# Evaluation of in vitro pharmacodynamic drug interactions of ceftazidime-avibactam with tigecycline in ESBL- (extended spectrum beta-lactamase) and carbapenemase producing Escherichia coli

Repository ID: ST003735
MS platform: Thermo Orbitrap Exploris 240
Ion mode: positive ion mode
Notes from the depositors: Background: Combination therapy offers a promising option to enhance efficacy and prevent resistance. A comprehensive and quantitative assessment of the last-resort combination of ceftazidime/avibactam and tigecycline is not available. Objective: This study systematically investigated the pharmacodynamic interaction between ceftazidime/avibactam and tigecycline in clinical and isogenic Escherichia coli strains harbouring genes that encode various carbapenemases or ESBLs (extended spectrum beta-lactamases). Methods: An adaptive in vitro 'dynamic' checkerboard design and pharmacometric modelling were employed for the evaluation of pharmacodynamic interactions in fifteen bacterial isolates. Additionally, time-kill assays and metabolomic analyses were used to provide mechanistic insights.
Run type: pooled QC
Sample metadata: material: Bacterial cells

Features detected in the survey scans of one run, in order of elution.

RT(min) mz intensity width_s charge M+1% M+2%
11.61 379.2085 9.6e5 8 1 25 -
11.61 630.2717 7.8e5 9 1 37 -
11.61 248.1241 7.4e5 7 - - -
11.61 416.1659 5.6e5 7 - - -
11.61 416.2612 5.5e5 7 - - -
11.63 205.0817 2.7e6 6 1 8 -
11.63 810.3612 2.1e6 11 - - -
11.63 102.0548 7.5e5 52 - - -
11.65 357.2493 1.2e6 15 - - -
11.65 352.0629 8.2e5 7 - - -
11.66 271.0898 4.4e6 6 1 12 -
11.66 497.2085 1.6e6 6 1 21 -
11.66 250.1053 1.2e6 6 - - -
11.66 472.2873 5.8e5 17 - - -
11.68 375.2236 5.5e6 6 1 14 -
11.68 417.2453 2.8e6 8 1 18 -
11.68 287.0638 8.2e5 6 - - -
11.68 213.0869 7.5e5 6 - - -
11.68 249.6468 6.9e5 8 - - -
11.68 481.1958 5.7e5 7 - - -
11.69 72.0806 3.1e6 10 - - -
11.69 504.2770 2.5e6 7 1 20 -
11.69 497.2825 2.1e6 7 1 27 -
11.71 70.0650 3.8e6 5 - - -
11.71 90.0548 3.5e6 55 - - -
11.71 347.2287 1.5e6 9 1 19 -
11.71 350.1555 1.0e6 7 1 15 -
11.72 249.1450 3.2e6 7 - - -
11.72 418.2182 2.5e6 8 1 19 -
11.72 317.1453 1.3e6 8 1 12 -
11.72 374.1555 8.3e5 9 1 20 -
11.74 362.1555 1.9e6 14 1 19 -
11.74 257.1607 1.1e6 8 - - -
11.74 471.2920 1.1e6 11 - - -
11.74 573.2507 8.6e5 10 1 25 -
11.74 189.0868 8.6e5 8 - - -
11.75 299.1000 6.3e6 8 1 10 -
11.75 295.0955 5.5e6 6 1 12 5
11.75 184.0732 2.6e6 12 1 6 -
11.75 116.0341 2.5e6 3 - - -
11.75 553.2906 1.8e6 7 2 44 -
11.75 192.0865 1.5e6 12 - - -
11.75 331.2337 1.2e6 9 1 16 -
11.75 376.1711 1.1e6 6 1 18 -
11.75 346.2211 7.6e5 6 - - -
11.75 187.0712 6.5e5 9 - - -
11.77 72.0806 2.8e6 8 - - -
11.77 373.1715 9.6e5 6 1 18 -
11.77 382.1718 5.5e5 14 1 29 -
11.78 157.0799 6.5e6 4 - - -
11.78 427.1820 7.0e5 16 - - -
11.78 544.3196 6.1e5 7 - - -
11.80 74.0235 4.7e6 5 1 2 -
11.80 416.1594 2.9e6 6 1 21 5
11.80 70.0286 1.2e6 6 - - -
11.80 319.9934 1.1e6 8 - - -
11.80 453.0309 1.1e6 6 1 21 -
11.80 138.0580 9.0e5 6 - - -
11.80 329.1564 6.0e5 5 - - -
11.81 306.1591 5.7e6 9 1 12 5
11.81 235.0923 2.5e6 6 1 12 -
11.81 156.0721 1.2e6 6 - - -
11.81 156.0709 7.0e5 4 - - -
11.85 95.0602 6.4e5 8 - - -
11.85 115.0878 5.5e5 6 - - -
11.86 156.0723 1.9e6 6 - - -
11.86 111.0745 1.1e6 13 - - -
11.86 156.0820 7.6e5 13 - - -
11.86 460.2510 6.3e5 7 - - -
11.88 70.0650 3.7e6 9 - - -
11.88 375.2346 9.7e5 13 1 30 -
11.88 526.2978 7.7e5 8 1 23 -
11.91 156.0798 2.5e6 9 1 12 19
11.91 163.0711 1.6e6 6 - - -
11.91 274.1950 1.4e6 5 - - -
11.91 448.1822 6.2e5 10 - - -
11.92 294.1670 4.4e6 12 1 16 -
11.92 205.0817 4.3e6 6 1 7 -
11.92 150.0582 3.0e6 18 - - -
11.92 361.2441 1.1e6 8 - - -
11.94 157.0736 2.6e6 8 1 13 -
11.94 275.1843 2.3e6 8 1 10 -
11.94 70.0638 9.1e5 9 - - -
11.94 187.0711 7.5e5 6 - - -
11.94 178.0585 6.5e5 12 - - -
11.94 170.0446 5.9e5 6 - - -
11.95 235.1187 4.4e6 9 1 14 -
11.95 175.1439 2.5e6 7 1 9 -
11.95 821.4249 8.3e5 14 1 38 -
11.95 407.2284 6.8e5 6 1 22 -
11.95 115.0879 6.4e5 7 - - -
11.97 254.1267 9.8e5 9 1 19 -
11.98 411.2165 4.3e6 18 2 39 -
11.98 498.3030 7.7e5 6 - - -
12.00 331.2336 1.1e6 7 1 18 -
12.00 204.0977 6.7e5 5 - - -
12.02 469.2763 1.1e6 7 1 29 -
12.02 84.0802 9.4e5 12 - - -
12.02 414.2707 8.7e5 9 1 26 -
12.02 479.2245 7.9e5 15 - - -
12.03 491.3546 5.4e6 6 1 27 -
12.03 129.1021 2.1e6 8 1 6 -
12.03 61.5456 8.0e5 6 - - -
12.05 362.1554 5.0e6 6 1 16 -
12.05 86.0963 4.7e6 16 - - -
12.05 247.1784 3.9e6 6 1 6 -
12.05 84.0791 9.8e5 6 - - -
12.05 491.1979 7.2e5 6 - - -
12.05 228.1705 6.6e5 10 - - -
12.06 84.0807 9.8e5 6 - - -
12.06 532.2356 5.9e5 9 - - -
12.08 643.3397 1.8e6 9 1 31 6
12.08 423.2235 1.1e6 8 1 22 -
12.09 299.0999 6.4e6 9 1 10 -
12.11 259.0923 2.0e6 8 1 10 -
12.11 341.2180 1.8e6 17 1 18 -
12.12 72.0806 3.1e6 14 - - -
12.12 182.0923 9.1e5 7 1 14 -
12.12 187.0712 8.5e5 6 - - -
12.14 226.0821 4.9e6 7 1 10 -
12.14 120.0806 1.4e6 56 - - -
12.14 446.2606 1.2e6 21 1 26 -
12.15 150.0582 3.3e6 12 - - -
12.17 303.2024 5.6e6 8 1 13 -
12.17 86.0963 5.1e6 8 - - -
12.17 118.0861 4.3e6 38 - - -
12.17 104.0705 2.3e6 16 - - -
12.17 136.5894 8.3e5 6 - - -
12.17 116.0689 6.6e5 5 - - -
12.17 314.1820 6.1e5 14 2 34 -
12.18 528.2882 6.0e5 7 1 27 -
12.20 558.2512 9.8e5 5 1 29 -
12.20 106.0497 8.6e5 19 - - -
12.20 586.3186 8.0e5 7 1 23 -
12.21 317.2180 4.2e6 7 1 14 -
12.23 449.1875 7.5e5 7 1 22 -
12.25 436.2079 2.2e6 12 2 61 -
12.25 373.1714 1.2e6 7 1 22 -
12.25 333.1918 5.7e5 7 - - -
12.26 328.1851 1.1e6 7 2 27 -
12.28 72.0806 3.4e6 22 - - -
12.28 274.1771 2.8e6 8 1 10 20
12.28 274.1997 1.0e6 8 - - -
12.28 257.0745 6.9e5 7 - - -
12.28 361.2191 5.7e5 8 - - -
12.29 86.0963 5.0e6 11 - - -
12.29 217.0817 1.6e6 7 - - -
12.31 547.3667 4.1e6 7 1 23 5
12.31 400.2300 3.4e6 8 1 19 -
12.31 72.0794 1.3e6 8 - - -
12.31 68.5472 8.8e5 8 - - -
12.31 175.1188 8.4e5 7 - - -
12.32 150.0581 3.2e6 9 - - -
12.32 296.1686 7.2e5 7 - - -
12.34 74.0599 8.7e5 12 - - -
12.34 404.2022 6.9e5 7 1 22 19
12.35 322.1870 6.1e6 6 1 16 -
12.35 193.0817 1.7e6 6 - - -
12.37 407.2285 5.0e6 6 1 19 4
12.37 561.7798 8.8e5 12 - - -
12.37 170.0922 6.3e5 9 - - -
12.38 695.3404 1.9e6 15 2 80 -
12.38 421.1860 1.1e6 6 - - -
12.38 310.1869 6.3e5 6 - - -
12.38 442.2405 6.2e5 6 - - -
12.38 359.1710 5.7e5 6 2 35 -
12.40 150.0582 3.3e6 21 - - -
12.40 365.1849 1.2e6 6 1 20 -
12.40 343.2085 6.6e5 6 - - -
12.40 345.2241 6.3e5 7 - - -
12.40 182.0809 5.6e5 62 - - -
12.42 460.3125 4.3e6 8 1 23 4
12.42 267.1337 2.7e6 6 1 16 -
12.42 767.4032 9.1e5 8 1 40 -
12.43 133.5840 7.8e5 6 - - -
12.43 429.2452 7.7e5 10 1 23 -
12.43 384.2057 6.0e5 7 2 41 -
12.43 389.2142 6.0e5 6 - - -
12.45 362.1554 3.8e6 6 1 15 -
12.45 241.0818 1.5e6 5 - - -
12.45 497.2588 1.3e6 11 2 52 -
12.45 161.1283 1.1e6 6 - - -
12.45 542.2563 9.7e5 7 - - -
12.45 226.1549 9.7e5 7 1 13 -
12.45 299.0845 8.8e5 6 - - -
12.45 553.1980 7.3e5 4 - - -
12.46 86.0963 4.4e6 7 - - -
12.46 525.7694 6.5e5 13 2 59 -
12.46 88.0392 6.0e5 7 - - -
12.48 278.6634 2.4e6 6 2 19 -
12.48 176.0552 1.6e6 6 - - -
12.48 267.1580 1.0e6 11 - - -
12.48 339.1788 6.3e5 6 - - -
12.49 175.1187 2.2e6 5 - - -
12.49 227.1137 2.1e6 8 1 11 -
12.49 556.3194 6.4e5 7 1 41 -
12.49 420.2218 6.1e5 12 2 54 -
12.49 432.1721 5.7e5 7 - - -
12.49 431.1883 5.6e5 11 - - -
12.51 166.0861 5.5e6 67 - - -
12.51 294.1809 5.0e6 6 1 18 -
12.51 273.1686 1.9e6 6 - - -
12.51 70.0638 6.9e5 7 - - -
12.52 70.0650 3.8e6 42 - - -
12.52 137.0910 9.1e5 8 - - -
12.54 378.1504 2.2e6 6 1 12 -
12.54 191.0661 1.7e6 6 1 9 -
12.54 246.1712 8.3e5 12 - - -
12.55 247.1785 2.5e6 8 1 10 -
12.55 72.0794 1.0e6 8 - - -
12.55 129.1021 9.6e5 10 - - -
12.55 382.1718 7.8e5 14 1 19 -
12.55 490.2504 6.2e5 8 1 19 -
12.57 372.2239 3.4e6 9 1 19 -
12.57 228.1705 3.4e6 8 1 12 -
12.57 403.2297 1.0e6 6 1 22 -
12.58 217.0818 5.3e6 6 1 7 -
12.58 72.0806 3.0e6 13 - - -
12.58 235.0924 2.7e6 6 1 8 -
12.58 348.1399 9.4e5 7 1 22 -
12.58 106.0497 8.0e5 17 - - -
12.60 404.2026 2.1e6 7 1 19 -
12.60 517.7722 2.0e6 7 2 61 -
12.60 246.1908 1.4e6 7 - - -
12.60 562.2776 1.3e6 10 2 54 -
12.60 303.2024 1.0e6 7 1 13 -
12.60 360.1399 6.9e5 5 - - -
12.65 192.0865 3.1e6 8 1 8 -
12.65 148.0603 1.0e6 10 - - -
12.65 373.1716 7.5e5 6 1 22 -
12.65 415.2115 5.8e5 8 2 49 -
12.65 400.2302 5.5e5 6 1 23 -
12.65 291.0974 5.4e5 8 - - -
12.66 532.2672 9.2e5 9 2 53 -
12.66 74.0599 8.2e5 20 - - -
12.69 334.1795 1.5e6 9 2 35 -
12.69 157.1082 1.1e6 6 2 10 -
12.69 386.2396 8.6e5 7 1 16 -
12.69 456.7244 7.8e5 8 - - -
12.69 519.2595 7.4e5 13 - - -
12.69 314.1708 7.3e5 8 - - -
12.71 425.2617 3.0e6 11 1 20 -
12.71 395.2036 1.6e6 7 1 17 -
12.71 245.1131 7.5e5 10 1 11 -
12.71 171.1490 5.6e5 7 - - -
12.71 325.1391 5.5e5 7 - - -
12.72 402.1869 4.7e6 9 1 20 -
12.72 188.1756 3.5e6 7 1 12 -
12.74 386.1321 1.0e6 8 1 10 -
12.74 483.2432 8.1e5 15 2 44 -
12.74 727.8879 7.9e5 16 2 69 -
12.74 347.2286 6.4e5 9 1 18 -
12.75 411.2235 5.1e6 8 1 22 3
12.75 90.0548 3.0e6 28 - - -
12.75 120.0654 2.3e6 297 - - -
12.75 74.0599 7.8e5 13 - - -
12.77 329.1929 8.3e5 6 - - -
12.77 303.1119 8.2e5 8 1 14 -
12.77 106.0497 7.7e5 34 - - -
12.77 84.0806 5.8e5 14 - - -
12.79 226.1549 5.3e6 7 1 12 -
12.79 245.1628 2.9e6 7 1 8 7
12.79 70.0638 1.5e6 7 - - -
12.79 506.2450 1.2e6 5 1 22 -
12.79 227.1389 7.3e5 16 1 15 -
12.79 487.3233 6.1e5 6 1 27 -
12.79 385.1955 5.7e5 10 2 32 -
12.79 61.0417 5.6e5 7 - - -
12.80 333.2129 5.6e6 7 - - -
12.80 407.1956 2.3e6 7 1 16 4
12.80 415.2185 8.4e5 7 - - -
12.82 122.5863 8.4e5 8 - - -
12.82 262.1394 7.6e5 6 1 17 -
12.82 271.1034 5.8e5 6 - - -
12.83 86.0963 4.5e6 8 - - -
12.83 421.1861 2.2e6 6 1 16 5
12.83 267.1086 1.3e6 7 1 12 -
12.83 532.2832 9.0e5 7 1 28 -
12.83 457.2512 5.4e5 6 1 20 -
12.85 367.1974 1.6e6 7 1 19 -
12.85 590.7881 7.0e5 11 2 44 -
12.85 393.1801 6.0e5 6 1 13 -
12.88 72.0806 2.9e6 12 - - -
12.88 120.0806 1.3e6 248 - - -
12.88 212.0665 7.1e5 7 - - -
12.91 245.0767 1.3e6 6 1 11 -
12.91 416.7479 6.5e5 9 2 43 -
12.91 258.1447 5.7e5 7 - - -
12.92 386.2144 1.9e6 6 1 18 -
12.94 310.1871 4.0e6 5 1 13 -
12.94 311.1235 1.2e6 6 1 15 -
12.94 374.2145 1.2e6 6 - - -
12.95 285.2031 1.4e6 5 - - -
12.95 227.1137 1.4e6 6 - - -
12.95 221.0766 8.8e5 6 - - -
12.95 278.1530 8.5e5 5 - - -
12.99 364.1347 8.5e5 6 - - -
13.00 399.2381 2.7e6 9 1 13 -
13.00 130.0973 2.0e6 8 - - -
13.02 523.3416 4.8e6 5 1 23 -
13.02 70.0650 4.0e6 4 - - -
13.02 157.1082 2.1e6 6 1 8 -
13.02 697.4529 1.9e6 5 1 23 -
13.02 112.0868 6.2e5 8 - - -
13.03 355.2504 1.0e6 6 1 10 -
13.03 60.0555 8.9e5 5 - - -
13.03 180.1353 8.8e5 7 - - -
13.03 512.2932 7.0e5 7 1 27 -
13.03 228.4168 5.6e5 8 - - -
13.05 197.1006 1.1e6 9 - - -
13.05 175.1093 9.2e5 5 - - -
13.06 175.0861 9.7e5 5 - - -
13.06 115.0864 8.8e5 16 - - -
13.09 171.1491 1.0e6 6 - - -
13.11 285.0843 1.4e6 9 1 11 -
13.11 633.3380 7.0e5 7 1 33 -
13.12 90.0548 2.7e6 6 - - -
13.12 204.1340 5.5e5 6 - - -
13.14 401.2140 1.1e6 6 1 20 -
13.14 416.1661 9.3e5 6 1 19 -
13.14 201.1106 9.0e5 5 2 14 -
13.14 429.2453 6.0e5 7 1 18 -
13.14 432.2198 5.5e5 6 - - -
13.15 416.2248 8.9e5 11 - - -
13.15 311.1731 8.7e5 4 - - -
13.15 474.2555 5.7e5 8 - - -
13.15 239.1137 5.4e5 6 - - -
13.17 84.0791 6.0e5 6 - - -
13.17 569.7594 5.9e5 9 - - -
13.17 274.1871 5.5e5 11 - - -
13.17 427.7092 5.5e5 9 2 31 -
13.19 244.1653 6.0e6 17 1 14 4
13.19 86.0963 4.6e6 7 - - -
13.19 150.0581 3.3e6 29 - - -
13.19 72.0806 3.1e6 17 - - -
13.19 303.1119 2.1e6 6 1 12 -
13.19 479.7237 7.8e5 8 2 52 -
13.19 372.2238 6.6e5 8 1 35 -
13.20 569.7772 8.8e5 7 2 62 -
13.20 74.0599 7.8e5 28 - - -
13.20 475.2616 5.4e5 6 - - -
13.22 129.1021 2.1e6 4 - - -
13.22 256.6449 1.0e6 6 - - -
13.22 373.2321 7.4e5 6 2 31 -
13.23 272.1714 1.9e6 19 1 14 -
13.23 512.2819 1.2e6 8 1 25 -
13.25 157.1082 1.6e6 6 - - -
13.25 358.2080 1.5e6 13 1 18 -
13.25 147.0878 9.9e5 4 - - -
13.25 700.3325 6.1e5 8 - - -
13.26 346.2081 2.6e6 7 1 15 -
13.26 213.0980 1.8e6 7 - - -
13.26 286.1506 6.2e5 6 - - -
13.28 225.1265 5.3e6 6 1 10 -
13.28 136.1062 2.0e6 8 - - -
13.28 284.1713 7.2e5 18 - - -
13.28 477.2699 5.7e5 7 - - -
13.29 173.1282 1.3e6 11 - - -
13.29 131.0831 6.8e5 8 - - -
13.29 655.3394 6.0e5 11 1 34 -
13.29 249.0714 5.6e5 10 - - -
13.31 101.1072 1.2e6 8 - - -
13.31 147.1372 1.2e6 7 - - -
13.31 269.1493 1.1e6 9 - - -
13.31 317.1927 7.8e5 8 - - -
13.31 228.4163 6.5e5 10 - - -
13.31 147.1213 5.8e5 7 - - -
13.32 439.2182 3.3e6 7 1 25 -
13.32 147.1095 3.3e6 8 - - -
13.32 371.2319 1.4e6 11 1 22 -
13.34 225.1265 5.8e6 7 1 9 5
13.34 373.2077 7.5e5 7 - - -
13.34 467.2241 6.3e5 7 - - -
13.34 69.0697 6.3e5 9 - - -
13.36 290.1455 2.4e6 7 1 14 -
13.36 147.1181 1.6e6 8 - - -
13.36 542.2924 1.4e6 10 1 25 -
13.37 277.1389 2.6e6 6 1 16 -
13.37 147.1170 2.2e6 12 - - -
13.37 396.2363 8.9e5 7 2 32 -
13.37 87.0933 7.0e5 8 - - -
13.39 333.2128 5.2e6 8 1 17 -
13.39 459.2669 6.0e5 9 - - -
13.40 262.1394 6.5e6 6 1 11 -
13.40 375.2233 4.3e6 6 1 18 -
13.40 490.2500 4.0e6 6 1 21 3
13.42 557.3032 2.7e6 7 1 28 -
13.42 507.2772 2.5e6 11 2 61 -
13.42 331.2083 1.7e6 7 1 11 -
13.42 494.3078 7.9e5 12 1 28 -
13.43 218.1496 2.5e6 7 1 10 -
13.43 376.2186 6.8e5 7 - - -
13.45 388.2186 7.1e5 10 - - -
13.45 662.3111 6.1e5 19 2 81 -
13.46 72.0806 2.6e6 12 - - -
13.46 695.3275 8.3e5 13 2 85 -
13.46 247.6577 5.5e5 6 - - -
13.48 285.2029 3.4e6 8 1 12 -
13.48 150.0580 2.9e6 5 - - -
13.48 241.0309 9.8e5 6 - - -
